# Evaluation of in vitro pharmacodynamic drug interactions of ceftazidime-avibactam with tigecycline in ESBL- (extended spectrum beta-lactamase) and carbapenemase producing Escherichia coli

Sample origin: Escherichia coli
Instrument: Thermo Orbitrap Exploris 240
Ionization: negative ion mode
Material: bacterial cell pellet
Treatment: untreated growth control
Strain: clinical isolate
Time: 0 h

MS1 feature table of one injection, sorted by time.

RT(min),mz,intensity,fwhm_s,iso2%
6.85,155.002,2.9e5,88,-
6.86,73.030,6.8e5,16,-
6.86,171.834,1.0e5,7,-
6.87,137.105,5.4e5,3,-
6.88,136.863,1.2e5,9,-
6.88,86.000,8.0e4,81,-
6.89,356.172,1.8e5,17,-
6.89,173.831,8.3e4,5,-
6.90,120.085,4.3e5,7,-
6.91,132.868,4.4e5,4,-
6.91,219.066,1.4e5,14,-
6.91,198.075,1.2e5,14,-
6.92,61.018,2.0e6,3,-
6.92,203.092,3.3e5,13,-
6.92,135.895,8.9e4,16,-
6.93,134.895,8.0e5,15,-
6.93,73.030,7.1e5,11,-
6.93,120.085,5.0e5,5,14
6.93,136.892,2.3e5,16,-
6.94,179.047,8.4e4,14,-
6.95,143.035,2.0e5,3,-
6.96,194.906,1.8e5,13,-
6.96,119.947,1.5e5,49,-
6.96,116.929,1.2e5,17,-
6.96,179.038,1.0e5,7,-
6.98,171.834,7.6e4,3,-
6.99,171.066,7.7e5,3,-
6.99,132.868,4.5e5,3,-
6.99,65.015,2.1e5,53,-
6.99,127.001,1.7e5,93,-
7.01,209.949,5.5e5,3,12
7.01,137.105,5.3e5,6,-
7.01,163.841,2.7e5,6,-
7.01,167.837,2.2e5,4,-
7.01,192.856,8.1e4,12,-
7.01,171.832,7.6e4,4,-
7.02,208.935,3.9e5,5,-
7.02,103.040,2.6e5,4,-
7.02,169.834,1.7e5,4,-
7.02,210.932,1.4e5,5,-
7.02,235.954,1.1e5,6,-
7.02,288.909,7.9e4,4,-
7.02,127.077,7.3e4,4,-
7.03,61.018,2.0e6,3,-
7.03,286.912,2.0e5,4,-
7.03,232.925,1.0e5,4,-
7.03,172.958,9.8e4,30,-
7.03,313.931,8.6e4,4,-
7.04,165.838,2.8e5,6,-
7.04,119.073,2.7e5,3,-
7.04,190.859,1.4e5,7,-
7.04,136.863,1.3e5,7,-
7.04,167.835,7.3e4,6,-
7.06,114.056,2.7e5,3,-
7.07,83.025,2.4e5,27,-
7.08,132.868,5.1e5,6,-
7.08,171.834,2.4e5,5,-
7.08,187.010,9.2e4,24,-
7.09,137.105,5.5e5,6,-
7.09,158.939,1.1e5,28,-
7.10,156.991,8.6e5,10,-
7.14,114.056,1.7e6,3,-
7.14,156.991,8.9e5,3,-
7.14,158.989,7.5e4,19,-
7.16,137.105,4.9e5,7,-
7.17,201.076,1.7e5,11,-
7.17,179.038,9.9e4,15,-
7.19,137.105,5.5e5,3,-
7.19,252.940,3.2e5,9,-
7.19,199.849,1.5e5,16,-
7.19,261.085,1.4e5,11,15
7.19,256.068,8.4e4,11,-
7.20,156.991,9.4e5,5,-
7.20,116.072,5.2e5,7,-
7.20,176.826,4.0e5,11,-
7.20,283.029,1.2e5,16,-
7.20,236.971,1.0e5,17,-
7.20,514.673,1.0e5,28,-
7.20,196.059,9.5e4,12,-
7.21,244.965,7.9e4,14,-
7.22,203.023,3.9e5,20,-
7.22,171.834,3.6e5,7,-
7.22,234.976,2.2e5,18,-
7.23,217.003,1.9e6,19,-
7.23,197.852,6.7e5,16,14
7.23,254.937,3.9e5,9,-
7.23,249.920,2.0e5,10,-
7.23,247.923,1.9e5,9,-
7.23,256.934,1.5e5,10,-
7.23,277.120,9.8e4,6,-
7.23,258.933,8.7e4,9,-
7.23,277.062,8.3e4,9,-
7.24,235.974,4.2e5,18,-
7.24,240.970,2.0e5,16,-
7.24,118.070,1.4e5,11,-
7.24,179.038,9.7e4,8,-
7.24,251.918,7.7e4,9,-
7.24,199.073,7.4e4,5,-
7.25,195.855,5.4e5,16,-
7.25,201.848,1.1e5,15,-
7.27,173.831,4.7e5,13,-
7.27,218.007,1.2e5,19,-
7.28,132.868,5.6e5,4,-
7.28,171.834,5.4e5,3,-
7.28,202.026,3.0e5,22,-
7.28,229.083,1.9e5,7,-
7.28,242.967,1.1e5,14,-
7.29,156.991,9.5e5,9,-
7.29,137.105,5.3e5,35,-
7.29,247.944,2.3e5,11,-
7.29,249.941,1.6e5,11,-
7.29,365.896,1.4e5,3,-
7.29,263.890,1.4e5,6,-
7.29,244.924,8.6e4,9,-
7.30,261.892,1.6e5,6,-
7.30,242.927,1.5e5,6,-
7.30,367.893,1.4e5,3,-
7.30,192.959,1.3e5,4,-
7.30,193.816,1.3e5,4,-
7.30,299.866,9.3e4,5,-
7.30,297.869,8.7e4,6,-
7.30,176.830,8.4e4,8,-
7.31,201.802,2.9e5,4,-
7.31,187.861,1.7e5,6,-
7.32,134.895,1.5e6,4,-
7.32,132.868,9.3e5,6,-
7.32,153.869,5.4e5,5,-
7.32,134.865,4.7e5,27,-
7.32,136.892,4.6e5,31,-
7.32,155.866,3.4e5,6,-
7.32,116.072,3.2e5,9,-
7.32,175.828,3.0e5,6,-
7.32,190.860,2.6e5,4,-
7.32,136.863,2.1e5,21,-
7.32,135.895,1.9e5,15,-
7.32,192.857,1.3e5,5,-
7.32,178.823,1.2e5,6,-
7.32,189.858,1.0e5,6,-
7.33,176.826,1.3e6,6,-
7.33,164.836,7.6e5,6,-
7.33,134.866,3.2e5,8,-
7.33,329.153,3.1e5,4,-
7.33,171.066,1.7e5,14,-
7.33,191.858,1.2e5,3,-
7.34,174.827,9.6e5,8,-
7.34,92.928,5.8e5,3,-
7.34,189.862,2.8e5,3,-
7.34,193.854,9.0e4,3,-
7.34,213.880,8.1e4,5,-
7.35,61.018,2.1e6,22,-
7.35,167.835,1.4e6,8,-
7.35,257.819,1.1e6,3,-
7.35,255.822,1.1e6,5,-
7.35,166.835,1.0e6,9,-
7.35,166.837,5.5e5,13,-
7.35,186.925,4.0e5,4,-
7.35,159.845,3.6e5,28,-
7.35,259.816,3.2e5,4,-
7.35,194.906,2.8e5,6,-
7.35,169.834,2.0e5,5,-
7.35,158.847,1.9e5,7,-
7.35,169.832,1.8e5,4,-
7.35,206.975,1.5e5,4,-
7.35,219.846,1.4e5,4,-
7.35,212.996,1.2e5,5,-
7.35,253.827,9.8e4,3,-
7.35,265.038,9.2e4,4,-
7.35,221.843,8.8e4,4,-
7.35,256.822,8.0e4,4,-
7.35,214.993,8.0e4,11,-
7.36,159.906,1.4e6,6,9
7.36,134.895,1.2e6,6,-
7.36,179.956,2.3e5,6,32
7.38,94.925,5.0e5,5,-
7.38,131.890,4.2e5,11,-
7.41,174.964,9.7e4,7,-
7.42,132.887,1.3e6,8,13
7.44,170.911,1.4e5,19,-
7.45,164.840,1.7e6,7,-
7.45,300.968,3.5e5,17,-
7.45,154.948,2.4e5,12,-
7.45,336.899,2.2e5,16,-
7.45,146.867,1.9e5,19,-
7.45,277.931,1.3e5,13,-
7.45,434.893,1.0e5,11,-
7.45,233.924,8.5e4,16,-
7.45,170.829,8.3e4,5,-
7.45,148.864,7.9e4,17,-
7.46,92.928,1.6e6,14,-
7.46,330.919,1.3e6,14,43
7.46,134.895,1.0e6,4,-
7.46,312.909,9.9e5,16,-
7.46,258.921,7.6e5,14,-
7.46,172.958,7.5e5,5,-
7.46,276.932,5.5e5,15,-
7.46,286.912,5.4e5,23,-
7.46,232.925,5.2e5,16,-
7.46,152.937,3.2e5,40,-
7.46,329.923,3.2e5,15,-
7.46,311.912,2.6e5,16,-
7.46,288.909,2.2e5,24,-
7.46,168.914,2.1e5,39,-
7.46,234.931,2.1e5,14,-
7.46,199.954,2.0e5,13,-
7.46,96.922,1.8e5,15,-
7.46,206.049,1.6e5,5,-
7.46,236.106,1.4e5,11,-
7.46,299.972,1.2e5,9,-
7.46,250.945,1.1e5,14,-
7.46,380.906,1.1e5,14,-
7.46,356.916,1.1e5,12,-
7.46,211.932,1.0e5,7,-
7.46,360.935,8.4e4,14,-
7.46,283.007,7.7e4,10,-
7.46,335.902,7.6e4,16,-
7.46,379.910,7.1e4,12,-
7.47,276.978,8.9e5,14,-
7.47,171.834,3.3e5,4,-
7.47,209.934,2.5e5,20,-
7.47,241.001,1.3e5,14,-
7.48,280.938,9.2e4,16,-
7.48,404.942,8.2e4,14,-
7.48,251.981,8.1e4,9,-
7.49,210.932,9.9e5,20,-
7.49,161.843,3.7e5,29,-
7.49,166.984,1.6e5,15,-
7.49,222.968,1.5e5,16,-
7.49,221.155,9.3e4,14,-
7.49,260.918,7.6e4,14,-
7.51,198.955,1.5e6,14,-
7.51,293.176,1.3e6,14,-
7.51,314.906,4.0e5,16,9
7.51,215.033,3.6e5,12,35
7.51,278.975,3.4e5,14,-
7.51,220.971,3.2e5,16,-
7.51,173.831,3.2e5,6,-
7.51,313.960,2.4e5,8,-
7.51,275.982,2.4e5,15,-
7.51,251.945,1.7e5,14,-
7.51,197.057,1.6e5,5,-
7.51,222.991,1.5e5,14,-
7.51,328.169,1.5e5,11,-
7.51,328.959,1.2e5,12,-
7.51,333.916,9.7e4,13,-
7.51,440.993,9.6e4,17,-
7.51,96.970,9.4e4,23,-
7.51,331.150,8.8e4,10,-
7.51,72.943,8.5e4,15,-
7.51,310.935,7.9e4,8,-
7.52,314.958,1.2e6,6,-
7.52,222.064,9.1e5,6,34
7.52,280.010,8.6e5,11,75
7.52,316.955,7.6e5,6,-
7.52,250.982,7.2e5,14,42
7.52,197.958,4.0e5,14,-
7.52,260.019,3.0e5,7,-
7.52,173.004,2.7e5,9,-
7.52,241.031,2.2e5,9,-
7.52,196.995,1.9e5,12,-
7.52,284.004,1.6e5,11,-
7.52,318.952,1.3e5,8,-
7.52,259.921,1.2e5,15,-
7.52,200.951,1.1e5,12,-
7.52,323.949,9.7e4,6,-
7.52,103.040,8.8e4,5,-
7.52,236.928,8.7e4,14,-
7.52,308.071,8.6e4,6,-
7.52,243.028,8.5e4,9,-
7.52,433.125,8.1e4,6,-
7.53,180.067,1.5e6,7,-
7.53,117.019,1.1e6,4,-
7.53,185.084,5.6e5,7,-
7.53,252.942,5.6e5,15,-
7.53,244.046,2.3e5,6,-
7.53,169.060,1.8e5,8,-
7.53,203.104,1.5e5,5,-
7.53,300.041,1.5e5,6,-
7.53,174.964,1.4e5,12,-
7.53,175.001,1.3e5,8,-
7.53,262.017,1.3e5,6,-
7.53,308.938,1.2e5,8,-
7.53,268.902,1.2e5,14,-
7.53,368.038,1.1e5,8,-
7.53,317.953,9.1e4,8,-
7.53,246.043,8.3e4,6,-
7.53,310.949,8.1e4,8,-
7.53,302.928,7.8e4,12,-
7.53,411.137,7.5e4,4,-
7.53,282.030,7.3e4,4,-
7.54,315.957,1.9e5,9,-
7.54,319.008,1.5e5,9,-
7.54,319.954,1.4e5,4,-
7.54,321.951,1.2e5,6,-
7.54,273.990,9.6e4,11,-
7.54,306.077,9.4e4,13,-
7.54,378.019,8.0e4,6,-
7.55,94.925,9.6e5,4,-
7.55,431.127,1.8e5,7,-
7.55,277.978,1.5e5,12,-
7.55,276.057,1.2e5,6,-
7.55,164.012,7.4e4,4,-
7.56,229.083,1.6e6,6,-
7.56,133.052,1.1e6,4,-
7.56,186.090,2.4e5,7,-
7.56,231.072,1.9e5,8,-
7.56,70.946,1.4e5,11,-
7.57,185.057,2.4e5,6,-
7.57,199.046,2.3e5,12,-
7.57,254.939,2.2e5,14,-
7.57,257.925,1.8e5,14,-
7.57,275.935,1.5e5,15,-
7.57,253.942,1.2e5,14,-
7.57,154.061,1.1e5,8,-
7.57,216.965,8.5e4,14,-
7.58,60.017,1.4e6,3,-
7.58,88.004,1.0e5,8,-
7.58,186.114,8.7e4,20,-
7.58,173.958,8.1e4,13,-
7.58,217.049,7.7e4,11,-
7.59,117.020,1.8e6,6,-
7.60,144.870,1.9e5,18,-
7.60,145.051,1.2e5,14,-
7.60,292.946,9.6e4,6,-
7.61,160.842,2.1e6,9,-
7.61,73.030,3.7e5,27,-
7.61,154.934,2.9e5,31,-
7.61,105.019,8.2e4,11,-
7.62,156.044,6.2e5,2,-
7.63,224.041,4.8e5,4,-
7.63,217.020,1.2e5,13,-
7.63,302.018,1.1e5,5,-
7.63,223.044,1.0e5,3,-
7.63,151.026,8.5e4,13,-
7.63,287.912,8.2e4,18,-
7.64,156.912,6.6e5,3,-
7.65,60.017,2.2e6,3,-
7.65,171.834,3.9e5,9,-
7.65,249.127,1.3e5,4,-
7.66,92.928,7.7e5,4,-
7.66,170.092,7.2e5,37,-
7.66,154.058,4.0e5,65,-
7.66,194.906,2.4e5,12,-
7.67,156.044,2.0e6,4,32
7.67,158.847,2.1e5,16,-
7.67,189.862,1.0e5,8,-
7.68,134.895,1.2e6,11,-
7.68,141.017,1.0e6,4,-
7.68,164.836,8.8e5,10,-
7.68,176.826,5.9e5,5,-
7.68,186.925,5.1e5,7,-
7.68,173.831,4.7e5,8,-
7.68,156.991,3.5e5,10,-
7.68,259.816,2.9e5,7,-
7.68,180.088,2.6e5,6,-
7.68,203.023,2.0e5,12,-
7.68,219.846,1.5e5,8,-
7.68,234.976,9.5e4,10,-
7.68,221.843,8.6e4,8,-
7.68,123.902,7.7e4,11,-
7.68,193.816,7.5e4,11,-
7.69,164.840,2.2e6,12,-
7.69,257.819,8.6e5,7,-
7.69,255.822,8.0e5,8,-
7.69,500.658,2.2e5,14,-
7.69,146.046,2.1e5,4,-
7.69,202.026,1.8e5,12,-
7.69,167.837,1.7e5,9,-
7.69,235.974,1.6e5,11,-
7.69,61.987,8.3e4,6,-
7.69,202.029,8.2e4,10,-
7.69,210.946,7.9e4,4,-
7.69,191.859,7.6e4,5,-
7.69,261.893,7.2e4,7,-
7.70,128.892,2.1e6,3,-
7.70,179.956,2.6e5,10,45
7.70,206.975,1.7e5,7,-
7.71,159.906,1.6e6,6,9
7.71,217.003,8.9e5,12,-
7.71,136.863,1.7e5,11,-
7.72,183.927,1.0e5,6,-
7.72,174.840,7.4e4,12,-
7.74,218.007,8.6e4,10,-
7.75,300.968,1.5e5,7,-
7.75,311.912,1.2e5,7,-
7.75,155.915,1.1e5,7,-
7.75,275.982,8.9e4,7,-
7.75,172.843,7.8e4,8,-
7.77,60.017,2.1e6,2,-
7.77,278.975,1.1e5,8,-
7.78,314.906,2.0e5,9,-
7.78,336.899,1.2e5,7,-
7.80,117.019,1.5e6,10,-
7.81,275.935,9.6e4,13,-
7.83,198.955,7.3e5,14,-
7.83,133.052,4.7e5,2,-
7.85,70.946,1.2e5,10,-
7.85,72.943,1.1e5,10,-
7.87,133.052,6.7e5,9,-
7.87,201.113,9.1e4,12,-
7.87,121.033,8.2e4,7,-
